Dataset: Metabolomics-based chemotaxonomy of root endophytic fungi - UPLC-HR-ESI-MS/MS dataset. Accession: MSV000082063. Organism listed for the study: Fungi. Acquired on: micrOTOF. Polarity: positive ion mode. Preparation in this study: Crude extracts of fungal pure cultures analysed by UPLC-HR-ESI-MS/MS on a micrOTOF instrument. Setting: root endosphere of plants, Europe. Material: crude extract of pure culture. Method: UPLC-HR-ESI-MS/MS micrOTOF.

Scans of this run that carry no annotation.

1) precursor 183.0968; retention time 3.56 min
95.039(94)
95.045(91)
95.052(60)
102.126(59)
102.132(56)
111.027(75)
111.034(83)
123.040(100)
123.047(96)
123.054(65)

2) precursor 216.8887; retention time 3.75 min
103.052(20)
128.057(100)
131.042(30)
136.070(16)
141.071(18)
145.059(19)
146.070(18)
156.053(38)
159.074(18)
174.070(98)

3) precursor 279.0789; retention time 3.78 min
156.045(47)
163.047(35)
174.053(31)
175.077(49)
184.046(80)
187.066(100)
191.056(41)
215.056(41)
217.081(60)
219.079(32)

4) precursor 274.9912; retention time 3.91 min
102.126(68)
118.062(47)
119.071(58)
149.017(54)
157.062(47)
191.065(47)
201.042(48)
214.060(56)
258.049(100)
260.032(48)

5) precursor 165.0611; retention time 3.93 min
103.046(86)
115.059(100)
125.113(32)

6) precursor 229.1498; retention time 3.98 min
98.059(71)
109.095(71)
109.102(100)
109.109(62)
113.098(63)
113.105(95)
113.112(65)
132.998(78)
133.005(97)
133.013(86)

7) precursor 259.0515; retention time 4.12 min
128.057(42)
133.056(55)
147.039(41)
151.040(63)
158.034(35)
185.056(51)
187.031(100)
189.051(98)
213.049(36)
215.037(83)

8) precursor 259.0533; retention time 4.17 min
105.047(53)
107.042(49)
107.081(48)
111.081(49)
114.977(48)
129.072(64)
151.040(69)
185.056(100)
200.070(47)
213.058(60)

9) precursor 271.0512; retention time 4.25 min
105.067(100)
105.073(92)
131.064(53)
172.048(69)
175.027(53)
175.035(55)
213.076(72)
213.086(52)
217.035(93)
217.044(88)

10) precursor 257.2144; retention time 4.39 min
144.051(52)
144.059(63)
168.048(89)
168.056(100)
168.064(68)
169.054(84)
169.062(84)
171.033(59)
214.051(79)
214.060(62)

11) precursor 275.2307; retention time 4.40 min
107.081(41)
107.088(47)
149.009(54)
149.017(100)
149.025(88)
169.054(65)
169.062(67)
180.053(44)
180.062(56)
180.070(54)

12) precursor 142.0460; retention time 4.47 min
105.680(83)
125.099(67)
125.141(100)

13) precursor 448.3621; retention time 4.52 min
198.108(70)
335.987(28)
345.023(30)
350.043(18)
374.039(19)
391.069(20)
392.062(100)
411.667(43)
411.693(20)
411.770(20)

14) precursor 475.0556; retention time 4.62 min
198.099(60)
198.108(83)
198.117(54)
411.667(99)
411.693(69)
411.770(56)
419.045(65)
419.058(100)
419.071(90)
419.084(72)

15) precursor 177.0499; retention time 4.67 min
97.024(79)
97.031(100)
97.037(92)
97.043(72)
104.054(67)
104.060(72)
105.028(87)
105.034(77)
111.014(51)
111.021(59)

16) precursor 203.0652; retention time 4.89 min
95.076(56)
95.083(49)
97.012(59)
105.073(63)
110.106(53)
117.070(100)
129.094(49)
141.071(51)
161.090(51)
162.035(51)

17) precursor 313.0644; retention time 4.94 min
108.089(54)
121.097(56)
167.078(57)
168.056(54)
196.048(54)
229.070(63)
259.060(100)
271.053(96)
286.857(59)
289.077(74)

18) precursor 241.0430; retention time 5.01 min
97.965(70)
106.989(73)
110.059(78)
110.093(73)
120.016(100)
123.040(95)
145.059(76)
151.102(84)
179.066(84)
188.031(76)

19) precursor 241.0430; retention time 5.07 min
96.045(70)
102.119(96)
102.126(100)
105.067(72)
124.028(80)
149.025(69)
169.004(69)
169.013(63)
181.052(91)
181.060(78)

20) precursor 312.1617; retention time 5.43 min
97.100(46)
194.070(73)
194.079(100)
194.088(63)
250.062(49)
250.072(65)
250.082(50)
257.071(46)
293.075(76)
293.086(78)

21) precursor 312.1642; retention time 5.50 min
102.126(74)
102.132(55)
199.048(54)
199.057(59)
255.038(47)
255.048(70)
255.058(70)
298.054(80)
298.065(100)
298.076(70)

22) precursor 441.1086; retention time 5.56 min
259.009(60)
259.060(55)
271.033(51)
271.043(94)
271.053(95)
272.048(55)
272.058(54)
411.667(85)
411.693(100)
411.770(52)

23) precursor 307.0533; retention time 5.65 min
113.058(100)
113.064(84)
139.057(92)
173.124(92)
173.133(90)
230.061(80)
260.032(75)
260.042(88)
271.043(100)
271.053(94)

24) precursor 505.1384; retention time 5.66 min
203.064(44)
235.088(53)
235.098(46)
243.072(37)
271.043(67)
271.053(95)
271.064(75)
411.667(100)
411.693(93)
411.770(70)

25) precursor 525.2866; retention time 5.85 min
99.037(39)
99.043(48)
99.049(38)
158.154(42)
158.162(42)
273.054(46)
329.050(42)
411.667(91)
411.693(100)
411.770(91)

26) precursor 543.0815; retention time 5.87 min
411.667(100)
411.693(91)
411.770(61)
455.100(48)
481.067(55)
483.061(49)
483.075(54)
525.088(55)
525.102(55)
526.092(47)

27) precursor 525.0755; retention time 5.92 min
135.079(45)
179.066(45)
179.074(50)
257.040(50)
271.043(47)
302.037(46)
411.667(53)
411.693(63)
411.744(47)
411.770(100)

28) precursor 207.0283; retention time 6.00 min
95.045(38)
105.034(77)
105.073(55)
107.049(49)
115.052(60)
147.039(100)
154.075(51)
161.099(66)
190.986(57)
193.001(36)

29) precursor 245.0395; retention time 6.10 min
95.076(68)
95.082(70)
97.965(100)
97.971(86)
102.126(95)
102.132(91)
103.020(68)
107.081(66)
107.088(66)
187.213(66)

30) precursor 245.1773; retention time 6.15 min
95.076(81)
95.082(90)
97.965(94)
105.073(69)
116.042(63)
116.048(67)
119.085(63)
144.081(63)
144.089(100)
144.097(65)

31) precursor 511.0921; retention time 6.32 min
193.037(29)
193.045(27)
221.020(46)
221.029(98)
221.039(100)
221.048(65)
221.058(36)
411.667(44)
411.693(58)
411.770(37)

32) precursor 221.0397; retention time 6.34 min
97.971(32)
105.067(43)
107.049(94)
107.088(32)
121.048(45)
131.996(38)
146.078(31)
149.017(100)
178.964(30)
190.995(30)

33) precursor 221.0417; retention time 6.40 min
105.067(100)
107.049(43)
107.088(55)
115.058(43)
121.103(57)
133.064(72)
149.017(54)
149.048(85)
160.084(84)
161.058(72)

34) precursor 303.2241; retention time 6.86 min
109.062(81)
109.095(91)
113.064(75)
127.963(100)
129.094(72)
131.086(84)
141.970(66)
147.078(78)
182.096(59)
211.079(50)

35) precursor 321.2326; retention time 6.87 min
95.082(39)
97.100(41)
102.119(71)
102.126(100)
102.132(76)
121.090(42)
121.096(57)
169.070(42)
197.135(40)
303.208(42)

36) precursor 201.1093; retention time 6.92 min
98.999(81)
99.005(100)
99.011(62)
103.046(89)
105.073(65)
118.062(95)
124.043(97)
133.100(86)
155.054(92)

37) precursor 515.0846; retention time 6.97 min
179.091(33)
179.100(33)
209.155(32)
250.002(29)
327.968(38)
327.980(40)
411.667(62)
411.693(100)
411.770(81)
439.093(33)

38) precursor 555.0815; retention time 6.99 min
265.054(18)
411.667(70)
411.693(57)
411.770(21)
471.048(23)
473.035(41)
499.048(100)
526.034(19)
527.069(36)
541.071(24)

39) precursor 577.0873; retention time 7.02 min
285.021(41)
411.693(46)
411.770(42)
469.065(92)
471.076(78)
487.103(63)
497.078(42)
499.062(57)
513.064(78)
559.064(100)

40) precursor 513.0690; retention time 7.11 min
119.085(37)
193.045(42)
255.160(41)
411.667(69)
411.693(100)
411.770(46)
422.106(46)
423.046(38)
423.059(58)
423.072(46)

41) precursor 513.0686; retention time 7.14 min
99.043(32)
119.071(32)
120.071(34)
133.093(30)
135.116(32)
141.048(33)
231.055(38)
411.667(60)
411.693(100)
411.770(60)

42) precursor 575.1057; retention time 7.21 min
411.667(94)
411.693(100)
411.770(58)
513.049(35)
513.063(46)
513.078(38)
514.071(53)
514.085(61)
514.100(38)
560.115(37)

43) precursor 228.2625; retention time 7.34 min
102.955(75)
116.967(100)
118.960(83)
160.084(61)
176.070(64)
228.264(64)

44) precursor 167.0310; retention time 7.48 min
99.923(100)
99.930(85)
125.099(62)

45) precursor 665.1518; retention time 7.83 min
255.058(30)
345.129(30)
411.667(100)
411.693(62)
411.770(62)
466.168(40)
535.721(34)
649.860(42)
649.892(46)
649.990(54)

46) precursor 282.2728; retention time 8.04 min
95.089(83)
95.095(80)
105.067(100)
105.073(91)
111.041(89)
137.027(80)
137.034(83)
162.092(77)
195.107(77)
195.116(86)

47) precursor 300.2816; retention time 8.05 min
110.086(89)
123.111(80)
135.116(69)
143.084(71)
149.102(89)
162.132(91)
173.024(80)
215.167(91)
242.152(100)
265.002(80)

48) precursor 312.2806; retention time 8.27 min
95.082(100)
95.089(91)
97.093(65)
97.100(88)
97.106(67)
105.067(69)
105.073(78)
105.080(67)
135.108(82)
135.116(94)

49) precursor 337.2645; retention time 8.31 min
105.067(100)
109.102(58)
121.055(44)
148.065(35)
151.118(51)
158.985(65)
169.980(42)
175.111(37)
181.017(39)
240.041(51)

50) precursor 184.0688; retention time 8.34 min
99.030(39)
99.037(35)
102.126(100)
141.063(65)

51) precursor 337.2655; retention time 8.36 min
105.067(74)
119.085(79)
124.078(79)
133.100(65)
155.141(71)
161.082(59)
171.108(97)
171.981(100)
186.215(59)
273.075(62)

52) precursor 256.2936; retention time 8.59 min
107.081(37)
115.980(36)
117.070(38)
129.983(29)
145.097(33)
167.037(39)
172.941(41)
217.035(29)
241.036(46)
256.297(100)

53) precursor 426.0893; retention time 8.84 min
95.082(52)
95.089(50)
173.083(90)
173.091(98)
173.099(65)
268.175(51)
268.186(57)
411.667(100)
411.693(96)
411.770(62)

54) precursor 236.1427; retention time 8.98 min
101.025(91)
101.031(94)
102.119(59)
109.095(74)
109.102(71)
127.971(59)
127.978(74)
135.034(62)
135.042(100)
135.049(65)

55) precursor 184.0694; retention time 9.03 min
98.961(14)
98.967(13)
102.094(27)
102.126(100)
105.015(10)
116.000(19)
125.113(7)
126.960(10)

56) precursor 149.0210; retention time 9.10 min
125.099(100)

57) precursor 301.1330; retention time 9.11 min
103.091(37)
105.067(35)
109.102(34)
149.017(100)
151.016(66)
161.082(99)
161.131(54)
191.083(69)
215.000(38)
225.117(46)

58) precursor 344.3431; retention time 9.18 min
102.087(90)
113.985(20)
120.099(100)
121.041(15)
128.978(19)
130.157(16)
176.956(15)
282.314(29)
300.306(16)
344.339(57)

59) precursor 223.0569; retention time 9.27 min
121.096(12)
131.049(15)
133.012(19)
155.094(16)
159.122(13)
164.983(18)
187.100(19)
189.016(27)
191.004(100)
209.008(12)

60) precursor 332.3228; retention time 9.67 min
109.128(18)
119.085(17)
120.092(19)
124.078(17)
137.049(22)
152.103(21)
156.990(23)
158.985(18)
240.258(100)
240.297(19)

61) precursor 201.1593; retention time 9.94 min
98.040(61)
98.047(82)
98.053(54)
103.052(100)
116.055(79)
129.079(86)
136.040(61)

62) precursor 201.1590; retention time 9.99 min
95.076(32)
95.082(90)
95.089(100)
95.095(58)
97.971(66)
97.978(60)
98.980(50)
98.986(58)
119.085(54)
119.092(48)

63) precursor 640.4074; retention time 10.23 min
196.119(68)
196.128(100)
196.137(83)
197.135(82)
197.144(66)
214.134(61)
214.144(89)
214.153(79)
411.667(54)
411.693(59)

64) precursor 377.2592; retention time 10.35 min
109.095(78)
109.102(100)
109.108(65)
109.115(34)
124.113(36)
124.120(48)
124.127(35)
161.123(43)
161.131(50)
170.046(35)

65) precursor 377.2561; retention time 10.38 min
95.076(42)
96.082(80)
96.088(100)
96.095(70)
96.101(42)
110.106(67)
110.112(54)
147.116(49)
176.137(63)
176.146(60)

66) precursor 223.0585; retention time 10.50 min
98.961(58)
98.967(68)
98.973(58)
112.047(54)
117.951(41)
189.051(48)
190.995(100)
207.056(42)
208.035(46)
209.008(92)

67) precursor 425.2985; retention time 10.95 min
95.082(87)
95.089(68)
189.077(67)
189.086(82)
189.095(65)
229.099(78)
229.109(82)
253.124(65)
411.667(100)
411.693(69)

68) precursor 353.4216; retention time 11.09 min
95.076(70)
95.082(100)
95.089(85)
95.095(51)
96.082(37)
97.093(42)
97.099(55)
97.106(43)
98.103(33)
110.106(42)

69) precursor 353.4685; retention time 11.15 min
95.070(45)
95.076(92)
95.082(88)
102.126(52)
109.095(87)
109.102(100)
109.108(55)
110.099(51)
135.108(58)
135.115(54)

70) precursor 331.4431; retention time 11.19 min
95.076(58)
95.082(100)
95.089(78)
95.095(35)
109.095(46)
158.977(30)
158.993(32)
164.999(19)
199.137(13)
312.894(14)

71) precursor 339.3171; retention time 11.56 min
95.076(53)
95.082(100)
95.089(85)
95.095(39)
97.062(40)
97.093(77)
97.099(83)
97.106(42)
107.088(46)
107.094(38)

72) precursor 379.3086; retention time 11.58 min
97.062(66)
98.103(64)
107.081(100)
107.088(81)
121.089(59)
156.982(77)
156.990(73)
206.198(66)
214.004(81)
214.014(95)

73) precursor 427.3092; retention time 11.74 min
95.076(69)
95.082(100)
95.089(69)
161.090(79)
161.098(73)
161.123(64)
173.083(59)
173.091(68)
191.109(54)
411.693(60)

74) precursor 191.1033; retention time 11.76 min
103.944(65)
103.950(100)
103.956(73)
103.963(27)
135.958(51)
135.966(84)
135.973(65)
155.886(32)

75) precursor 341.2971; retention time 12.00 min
96.082(58)
96.088(53)
97.099(56)
103.071(79)
103.078(100)
103.084(56)
117.097(58)
148.971(63)
148.978(51)
184.986(51)

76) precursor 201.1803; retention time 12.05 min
98.047(59)
98.053(100)
98.059(76)
98.066(38)

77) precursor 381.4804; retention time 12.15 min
96.082(57)
96.088(56)
98.103(75)
98.110(63)
109.095(100)
109.102(94)
112.114(58)
157.093(52)
159.113(59)
159.121(54)

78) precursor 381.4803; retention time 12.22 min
96.082(100)
96.924(81)
109.095(81)
110.092(73)
123.111(73)
131.078(81)
131.086(89)
197.161(73)
214.004(97)
214.014(81)

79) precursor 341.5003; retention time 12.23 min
95.082(83)
95.089(100)
103.071(62)
159.105(95)
159.113(77)
160.978(67)
160.986(58)
167.102(58)
174.951(58)
174.959(60)

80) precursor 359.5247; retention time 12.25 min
95.070(27)
95.076(70)
95.082(100)
95.089(77)
95.095(42)
97.087(18)
97.093(42)
97.099(39)
109.102(23)
334.290(19)

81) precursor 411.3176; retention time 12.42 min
95.076(66)
95.082(66)
173.082(70)
173.091(59)
191.082(58)
191.091(88)
191.100(100)
191.109(74)
271.158(52)
271.168(47)

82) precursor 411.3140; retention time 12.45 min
95.082(88)
95.089(85)
102.126(72)
122.098(97)
122.105(88)
133.093(88)
133.100(90)
173.091(100)
173.099(75)
285.160(75)

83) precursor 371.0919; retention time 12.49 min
97.062(73)
97.068(54)
135.115(70)
157.054(62)
185.133(81)
200.862(59)
235.156(100)
253.023(51)
269.247(49)
369.252(65)

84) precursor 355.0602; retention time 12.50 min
95.082(79)
95.089(71)
104.950(92)
119.071(58)
155.902(100)
196.164(71)
207.002(83)
257.091(88)
324.000(100)

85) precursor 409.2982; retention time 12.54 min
95.076(63)
95.082(71)
133.100(54)
187.109(57)
187.118(54)
189.077(93)
189.086(100)
189.095(55)
201.123(58)
201.132(56)

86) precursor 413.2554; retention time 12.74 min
95.082(33)
107.094(37)
149.017(62)
149.025(64)
158.961(38)
158.969(44)
270.959(36)
274.210(35)
411.667(100)
411.693(70)

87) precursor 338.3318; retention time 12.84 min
95.082(57)
95.089(61)
97.062(52)
97.093(77)
97.099(100)
97.106(69)
111.074(47)
111.081(59)
121.096(45)
121.103(49)

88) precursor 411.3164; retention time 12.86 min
97.056(65)
97.062(84)
97.068(55)
134.106(55)
147.108(72)
147.116(75)
163.104(65)
171.108(76)
171.116(62)
411.319(100)

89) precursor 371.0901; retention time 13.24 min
102.126(100)
143.982(51)
156.998(62)
241.983(42)
264.124(30)
369.423(92)

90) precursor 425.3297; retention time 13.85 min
173.082(48)
173.091(53)
187.109(53)
298.164(52)
298.175(72)
298.186(61)
298.197(48)
411.667(100)
411.693(92)
411.770(58)

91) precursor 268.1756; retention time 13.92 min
102.691(47)
102.698(81)
102.704(66)
102.710(31)
227.611(62)
227.631(100)
227.669(50)
227.688(88)
